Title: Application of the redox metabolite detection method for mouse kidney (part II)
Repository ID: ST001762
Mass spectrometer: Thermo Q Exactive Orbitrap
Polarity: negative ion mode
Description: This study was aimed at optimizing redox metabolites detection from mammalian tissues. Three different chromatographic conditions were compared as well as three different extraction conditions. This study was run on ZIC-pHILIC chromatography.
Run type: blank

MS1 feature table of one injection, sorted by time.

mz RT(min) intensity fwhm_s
154.960 14.24 5.1e4 18
169.087 14.24 4.9e4 9
235.904 14.24 4.8e4 4
259.921 14.24 4.2e4 6
251.947 14.24 3.4e4 4
200.174 14.24 3.4e4 15
99.009 14.24 3.3e4 7
221.182 14.24 3.1e4 13
262.153 14.24 2.9e4 6
394.863 14.24 2.6e4 4
316.882 14.24 2.5e4 4
440.860 14.24 2.5e4 10
121.041 14.26 3.3e4 13
190.919 14.26 3.0e4 7
251.165 14.26 2.7e4 6
279.233 14.26 2.7e4 13
431.030 14.26 2.6e4 4
255.901 14.29 5.9e4 5
291.894 14.29 4.7e4 3
157.051 14.29 4.6e4 6
306.859 14.29 3.8e4 6
275.880 14.29 3.5e4 9
134.895 14.29 3.3e4 9
273.891 14.29 2.7e4 4
334.880 14.29 2.7e4 9
380.863 14.29 2.6e4 4
248.927 14.29 2.6e4 10
235.953 14.31 4.4e4 4
369.871 14.31 3.0e4 4
315.886 14.31 2.9e4 7
321.895 14.31 2.7e4 4
234.945 14.31 2.5e4 4
284.268 14.31 2.4e4 4
346.877 14.34 5.8e4 15
197.958 14.34 5.7e4 13
154.087 14.34 3.7e4 7
297.153 14.34 3.1e4 4
442.831 14.34 2.9e4 9
319.899 14.34 2.8e4 4
316.882 14.34 2.5e4 7
